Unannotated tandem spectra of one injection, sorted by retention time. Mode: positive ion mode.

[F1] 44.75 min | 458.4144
98.0952 3
116.1055 2
156.1361 13
174.1464 100
325.3058 50
440.4039 5
458.4140 87

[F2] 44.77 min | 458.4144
156.0664 6
174.0745 53
325.3088 100
326.2940 3
440.4240 12
441.3286 7

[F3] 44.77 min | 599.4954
91.0531 17
93.0687 16
95.0844 36
97.1000 8
105.0685 17
107.0841 10
109.0998 24
117.0683 8
119.0840 25
121.0995 15
123.1152 13
131.0837 10
133.0994 17
135.1147 7
145.0989 6
147.1148 8
203.1765 18
239.2332 9
269.2228 7
313.2693 100
367.2798 11
599.4944 39

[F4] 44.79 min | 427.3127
101.0584 14
109.1002 1
111.0426 34
115.0378 2
129.0529 21
130.9523 1
147.0634 2
159.2056 1
177.1822 1
177.1884 1
200.1306 1
220.2401 1
224.2085 1
269.2060 2
324.3235 1
338.1203 1
427.3123 100

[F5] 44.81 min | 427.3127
111.0298 4
129.0409 15
268.1843 4
269.1653 100
287.1593 25
315.2853 2
367.2087 3
409.3156 21
410.3011 4

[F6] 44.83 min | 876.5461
300.8521 15
424.2180 13
434.2801 33
461.3185 13
464.2637 11
511.4373 19
658.3608 18
689.7000 30
691.8246 31
692.6973 35
694.0509 13
704.6168 16
744.5592 28
773.7003 23
789.4961 45
791.5104 51
805.5458 12
813.4945 23
817.6887 100
818.7555 43
819.9399 23
858.4799 45

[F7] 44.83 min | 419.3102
95.0847 3
114.0721 2
117.0686 6
125.8505 2
135.0774 4
136.0178 2
139.8420 2
146.1750 3
149.0212 100
168.1949 2
175.0832 2
200.2084 3
260.8752 2
321.1830 2
369.3528 3
372.6579 2

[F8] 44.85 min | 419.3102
127.0606 43
148.9529 27
246.9807 5
261.1479 4
275.0434 100
288.9064 3
293.0778 24
297.3508 4
303.1835 10
307.2828 2
359.1829 2
361.2503 2
363.1265 3
375.2726 3
384.2034 2
400.7509 2
401.4524 13
402.3226 6
410.9937 3
419.3146 13

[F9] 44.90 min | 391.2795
113.0879 25
148.9485 90
166.9492 19
251.1755 2
261.0171 24
277.9264 4
279.1118 100
373.3246 9

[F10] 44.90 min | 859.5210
121.0994 3
124.9975 4
184.0704 100
185.0735 12
262.2488 2
278.2320 2
283.0147 70
284.0185 21
285.0188 13
313.2700 8
343.2589 3
455.9222 2
540.1996 2
575.4943 3
576.5001 3
577.5016 12
678.4231 2
772.4795 2
853.7871 2

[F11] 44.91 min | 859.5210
184.0630 23
246.9547 5
283.0196 78
284.0667 8
284.9784 25
343.3922 5
517.4540 6
521.1802 12
535.4159 7
576.8225 14
577.6133 26
578.4316 5
598.7006 6
599.6096 100
603.4096 8
616.7603 7
774.4943 8
783.8755 9
800.5096 5
841.3497 12
842.4849 12
845.2067 5

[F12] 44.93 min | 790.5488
184.0800 35
184.9377 14
309.2540 7
447.9342 8
591.6708 7
605.6171 100
607.3297 24
649.6537 27
659.4700 9
667.6125 6
692.8000 16
703.6158 9
717.5310 22
730.3440 11
731.7627 26
745.4680 9
747.6548 12
756.8698 9
758.4275 15
772.6140 48
773.7249 13
775.8528 10

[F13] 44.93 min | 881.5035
203.0496 2
265.0046 4
283.0149 100
313.2694 10
415.2159 2
599.4944 12
621.4766 16
639.4865 2

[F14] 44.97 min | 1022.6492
406.9297 3
518.6318 13
680.6975 4
698.8497 2
719.7229 3
817.5073 3
842.7007 6
850.6174 3
860.5229 5
903.4731 43
904.5969 7
917.5826 3
934.6522 3
935.5364 3
937.8058 3
949.4443 4
959.5785 5
962.4229 3
980.4414 5
987.9823 3
1004.6467 100
1005.5480 13

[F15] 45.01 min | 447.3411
99.0991 6
141.0833 54
149.0334 4
167.0513 3
289.0914 41
307.1541 100
429.4979 3

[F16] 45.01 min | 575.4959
93.0687 13
95.0844 61
97.1000 24
107.0841 13
109.0998 37
111.1154 12
121.0996 33
123.1153 23
135.1149 32
137.1307 13
139.1098 4
149.1304 14
151.1460 7
153.1250 5
163.1460 8
219.2076 8
237.2180 12
239.2328 5
247.2384 5
263.2330 8
265.2487 13
575.4953 100

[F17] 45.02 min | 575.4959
120.9643 10
123.0991 9
135.0161 21
137.0623 12
149.1383 16
151.0741 8
163.1698 15
219.2222 19
237.1346 94
239.1763 25
245.2156 17
247.2466 22
263.1874 58
265.1875 100
266.2134 12
293.1858 13
319.2099 53
321.3022 24
339.2585 19
501.4536 42
519.5704 17
557.4426 23

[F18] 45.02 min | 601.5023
91.0531 22
93.0686 19
95.0843 57
96.0877 14
97.0999 14
105.0684 21
106.0717 12
107.0842 16
109.0998 29
119.0840 23
120.0869 13
121.0995 19
123.1152 14
131.0838 13
133.0995 23
134.1027 13
147.1146 13
204.1805 16
313.2695 53
314.2728 100
315.2757 55
601.5035 76

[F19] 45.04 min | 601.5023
171.1287 2
173.0915 3
203.0833 4
204.1513 6
227.1404 3
269.2396 3
270.3286 6
271.3072 3
272.1787 3
312.2781 4
313.2846 45
314.2088 100
315.3065 56
344.2475 3
477.5328 3
517.8484 3
530.0299 3
541.3237 3
543.1213 3
545.7602 5
565.5025 3
584.3476 10

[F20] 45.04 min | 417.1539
91.0530 1
117.0084 1
133.0993 1
147.0185 1
147.1148 12
159.0782 1
161.1302 1
165.0289 1
189.1608 2
193.0387 1
210.9886 1
215.0800 1
215.1397 3
223.0486 4
228.9991 17
241.0591 1
271.2018 1
279.1105 5
305.0294 4
361.0914 9
417.1530 100

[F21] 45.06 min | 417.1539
147.1065 2
158.9736 5
165.0203 2
187.1892 2
215.1472 16
223.0117 17
228.9726 15
243.1413 2
271.2812 5
279.0618 50
305.0298 20
335.1483 64
353.1943 3
361.0379 100
399.2918 7

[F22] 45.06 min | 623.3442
161.0936 2
162.0972 2
173.0338 2
225.0642 11
226.0676 8
227.0696 3
229.0956 8
230.0990 6
231.1010 2
239.0797 9
240.0832 8
241.0855 3
281.1269 1
282.1295 2
337.1883 3
338.1915 5
339.1943 4
415.1742 7
416.1773 17
417.1801 15
567.2831 2
623.3447 100

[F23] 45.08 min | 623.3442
161.1293 4
225.0943 16
226.0760 12
227.0397 8
229.0527 11
230.1745 6
231.1522 4
239.0112 15
240.1130 18
241.0868 6
337.2001 11
338.2039 11
339.3178 22
352.2431 5
415.1735 39
416.2046 100
417.2602 93
481.2014 12
563.3184 4
566.3010 12
567.3400 52
605.3972 7

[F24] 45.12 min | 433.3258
98.9829 100
149.0211 22
208.9499 12
210.9468 19
320.9131 2

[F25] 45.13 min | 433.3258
127.1014 13
141.1167 15
149.0211 9
208.9883 5
210.9337 13
275.1097 26
289.0811 28
293.2331 5
307.2202 6
318.9333 17
320.8190 100
321.8481 9
322.8671 81
323.8360 3
373.1718 2
377.1322 4
415.3818 9
416.3196 3

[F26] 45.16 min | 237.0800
116.9666 79
134.9768 10
152.9872 3
195.0334 100
237.0797 7

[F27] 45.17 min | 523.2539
91.0532 3
107.0479 49
108.0430 2
117.0684 5
121.0633 4
129.0683 3
131.0476 7
131.0839 23
133.0632 4
141.0681 3
144.0551 6
145.0629 5
147.0786 3
159.0187 26
159.0783 100
169.0736 2
215.0802 7
256.2599 2

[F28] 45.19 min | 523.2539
131.0895 6
141.0793 3
144.1059 2
158.9805 100
215.0025 46
253.0698 41
271.0815 4
465.2873 4
467.2015 5
504.5847 2
505.2726 9

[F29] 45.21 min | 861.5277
271.2478 23
283.1711 21
525.1977 18
592.6730 16
598.5844 17
599.7181 17
600.5706 61
601.5691 100
605.5729 40
676.7485 23
699.7222 41
707.6245 17
763.1595 19
770.5203 16
773.5315 30
774.6094 18
776.7103 16
802.0144 21
802.7037 26
839.2438 32
843.6306 97
844.5111 41

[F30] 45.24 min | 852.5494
293.1847 11
307.1781 13
352.3683 8
474.6607 11
509.3338 10
510.6662 9
610.5946 15
634.3847 25
645.8388 12
649.6805 9
667.6329 17
710.2920 9
765.4690 9
767.6523 8
770.6860 13
792.6045 45
793.7144 100
796.6471 27
808.5178 8
809.5804 13
834.5398 30
843.0219 13

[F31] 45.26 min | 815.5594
184.0691 100
184.8794 24
195.0622 15
291.2575 16
486.3164 14
545.3591 14
587.4415 21
597.6468 36
653.3016 13
680.1721 12
697.7056 17
701.5134 16
717.3868 16
727.7048 17
730.6077 13
732.4977 12
755.4729 23
756.4733 22
780.4906 41
781.6436 19
797.9335 58
798.7531 13

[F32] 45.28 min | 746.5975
183.9326 100
364.2510 13
383.1845 6
547.2927 3
605.5440 5
719.2997 6
727.6030 2
728.6860 8
729.6542 4

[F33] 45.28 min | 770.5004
184.0706 21
219.1713 1
334.1715 8
552.3349 26
770.4991 100

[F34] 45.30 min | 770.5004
183.9663 3
334.0984 17
552.3574 100
711.5674 3

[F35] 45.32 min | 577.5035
93.0687 18
95.0843 100
96.0876 25
97.1000 28
107.0842 15
109.0997 67
110.1032 21
111.1153 12
121.0995 33
122.1028 13
123.1152 44
124.1185 14
133.0992 8
135.1149 28
136.1184 9
137.1304 19
149.1305 12
161.1299 8
239.2336 11
240.2369 8
264.2366 10
577.5034 82

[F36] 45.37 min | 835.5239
184.1331 13
437.1863 7
497.4343 5
509.4969 15
537.0306 9
573.5259 6
575.3779 9
587.6313 12
595.3147 8
636.2925 9
648.6239 7
681.4531 10
682.6906 14
712.6201 16
737.7207 7
747.7111 47
748.7100 100
772.4602 6
776.6741 27
777.7712 6
817.6365 23
818.6233 23

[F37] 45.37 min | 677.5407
184.0706 100
185.0741 28
186.0749 12

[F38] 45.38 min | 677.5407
183.9771 100
185.0741 35
186.0278 15
617.3628 2
659.6618 22

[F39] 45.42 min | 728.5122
183.9818 100
511.3227 3
518.4105 2
588.9767 2
665.4476 4
668.5767 8
669.5457 9
681.6233 3
684.5638 3
710.2833 9

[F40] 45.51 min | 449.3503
99.0977 6
100.1261 8
141.0590 38
142.1180 29
143.1714 10
149.9198 3
193.1286 4
289.2550 11
290.2406 34
291.2369 25
307.1984 11
308.1710 51
309.2557 52
361.2703 3
389.3281 4
391.2987 6
404.4514 3
407.3813 4
431.2892 20
432.2027 9
433.1086 4
449.3502 100

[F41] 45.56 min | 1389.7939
662.6581 32
689.2457 18
772.9492 21
798.3004 27
835.2118 19
903.7012 40
909.6472 41
917.3054 19
955.7251 15
1050.4550 100
1056.9690 12
1126.3938 20
1138.0048 17
1280.9965 14
1302.9263 32
1336.0007 64
1345.8298 26
1353.4204 17
1355.0569 53
1364.7126 15
1372.0924 31
1373.2517 58

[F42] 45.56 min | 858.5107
95.0844 5
109.0998 4
120.9646 2
123.1153 2
124.9982 2
184.0708 52
203.0496 5
265.0045 6
283.0150 100
284.0186 16
576.4990 11

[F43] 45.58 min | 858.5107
184.0720 7
265.0395 3
282.9614 100
283.9350 13
575.5535 7
576.5051 32
577.1766 3
597.5981 14
598.4996 78
599.1082 3
602.3392 2
616.6047 9
840.4598 5

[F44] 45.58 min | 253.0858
90.9152 5
95.0843 15
108.9251 100
109.0998 13
116.9665 78
123.1155 6
126.9355 15
132.9612 29
150.9539 13
150.9719 6
168.9816 82
193.0004 9
195.0331 39
195.1007 5
196.1660 7
211.0103 4
211.1437 5
217.1922 5
229.9198 19
235.1802 7
235.1996 6
236.1964 6

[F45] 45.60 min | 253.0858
109.1063 4
135.0116 3
137.1502 4
147.1809 4
168.9837 11
174.9279 9
175.8456 2
176.9373 9
179.2189 11
189.0172 3
192.9853 45
194.9742 87
197.0526 6
207.2287 13
210.9519 100
217.1662 12
235.1601 85
236.1546 8
239.8540 3

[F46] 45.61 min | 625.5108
91.0531 42
93.0687 29
95.0844 70
97.1001 24
105.0686 29
107.0842 21
109.0998 40
117.0683 20
119.0840 47
121.0996 38
123.1154 20
131.0839 25
133.0994 33
135.1150 25
145.0992 18
147.1150 14
149.1306 14
203.1764 26
265.2490 18
339.2846 100
393.2941 10
625.5098 75

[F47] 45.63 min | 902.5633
93.8775 5
99.0103 6
106.8636 5
146.9794 9
151.8134 5
184.0702 31
206.0512 7
224.9269 6
248.7740 6
277.8188 6
286.9861 100
415.9435 6
797.0648 6
817.4837 20
889.7885 5

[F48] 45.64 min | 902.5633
286.9577 100
349.1022 6
571.3151 10
581.4537 5
599.2316 8
604.7644 6
619.1390 5
620.3743 6
639.6628 6
661.8153 7
663.1865 8
685.8463 8
706.7203 6
791.3979 5
799.4249 8
815.5341 6
817.5845 34
837.4554 9
843.5704 8
844.6017 16
884.6754 18
885.7797 19

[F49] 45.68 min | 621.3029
147.1147 42
159.0780 15
161.0937 27
213.1605 11
215.1397 30
223.0483 59
225.0639 60
229.0954 65
239.0796 47
244.9935 27
271.2016 50
279.1103 40
281.1260 14
295.1412 26
321.0237 17
335.1726 11
337.1872 13
377.0856 22
415.1740 70
433.1477 100
453.1162 25
509.1766 17

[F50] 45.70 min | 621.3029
161.1500 6
215.1976 4
225.0226 11
229.0889 6
239.0279 9
241.1925 9
271.0721 13
281.2573 5
285.1743 8
295.1633 13
335.1925 17
337.3180 15
351.1708 4
377.0993 4
415.1597 80
433.1266 37
453.0283 6
509.2195 34
565.2626 100
603.3654 10
604.3761 6
612.3931 3

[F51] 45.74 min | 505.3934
221.2567 16
305.3686 25
311.3706 14
348.2274 38
363.3970 12
365.3599 12
371.2550 35
386.1917 17
419.3488 12
422.0872 24
434.1048 24
443.1163 13
445.5031 15
447.2668 25
459.4410 15
461.1995 56
469.5050 15
486.6545 13
487.5931 36
488.3767 52
496.8325 100
505.3948 88

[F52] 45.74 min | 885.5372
121.9619 3
122.1276 3
126.9325 2
184.0706 100
185.0741 11
206.9736 2
269.2218 4
283.0157 10
339.2867 10
343.2578 5
343.3591 3
369.2748 6
376.3716 3
476.3555 3
504.4895 3
537.0101 3
625.5095 29
629.6687 3
632.8049 4

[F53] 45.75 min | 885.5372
184.0971 6
283.1286 7
284.2000 3
313.3855 5
339.3665 3
369.3458 3
531.2886 4
603.7570 5
625.5509 100
684.6571 3
697.5103 5
698.6572 3
731.5701 8
739.3826 3
778.7358 3
779.4473 3
801.0262 3
819.1462 4
826.1699 5
867.5438 20
868.4998 7
875.9388 3

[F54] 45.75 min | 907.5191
203.0498 2
265.0048 4
283.0151 100
339.2848 7
625.5104 11
647.4919 15
665.5022 2

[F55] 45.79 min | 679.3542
124.9982 7
184.0705 100
185.0744 23
186.0748 22
187.0791 6
621.3315 2
647.7122 2

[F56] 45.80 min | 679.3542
184.0914 51
185.0560 18
186.1939 10
187.0669 9
252.9670 11
322.0989 10
380.0267 9
423.3967 10
452.4517 9
485.5449 16
533.6021 24
547.3099 14
574.4427 16
609.5148 10
619.1420 10
620.6854 10
621.5269 17
633.7447 15
657.2207 24
660.7469 46
661.6190 62
662.5640 100

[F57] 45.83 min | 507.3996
193.0852 5
215.1314 7
224.9608 9
253.0176 8
265.2946 5
356.8810 6
387.3950 4
389.1695 4
395.1277 5
422.2734 8
423.4975 7
447.3452 20
448.4223 5
449.4229 20
462.2935 6
463.2194 7
471.7836 9
489.4602 100
490.3445 15
491.3100 14
498.9709 7
507.4055 68

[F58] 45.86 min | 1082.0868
278.7899 11
606.3243 10
647.3935 20
662.2639 11
664.4531 15
728.0209 62
740.4905 11
826.2573 34
930.7123 100
950.8617 48
953.1279 19
989.4072 23
993.6704 36
997.3514 20
1010.6499 34
1017.5242 16
1020.7826 14
1045.5399 22
1046.6417 57
1056.7369 18
1065.3572 21
1070.0312 13

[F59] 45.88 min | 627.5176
128.9346 3
171.1104 6
243.0767 3
246.1509 3
260.1136 4
265.3215 5
267.1364 4
269.2405 4
270.2051 13
339.3820 44
340.2468 100
341.3785 70
343.1474 5
344.3937 6
433.3569 3
443.4230 3
535.5073 6
591.4875 4
609.5125 3
610.6835 5
617.9058 8
625.5020 5

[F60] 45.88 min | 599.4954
91.0530 12
93.0686 10
95.0843 27
97.1001 7
105.0684 11
107.0842 11
109.0998 19
119.0840 18
121.0995 11
123.1153 12
131.0841 7
133.0993 15
135.1156 6
137.1305 6
145.0991 6
171.1141 7
203.1765 18
239.2333 11
269.2226 7
313.2690 100
367.2785 8
599.4936 94

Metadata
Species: Homo sapiens
MS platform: LTQ Orbitrap Velos
Time: 12 h
Extract: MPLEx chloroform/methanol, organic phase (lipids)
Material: cultured lung cells, lipid extract
Strain: Calu-3
Treatment: pandemic H1N1 influenza virus (Cal04)
Method: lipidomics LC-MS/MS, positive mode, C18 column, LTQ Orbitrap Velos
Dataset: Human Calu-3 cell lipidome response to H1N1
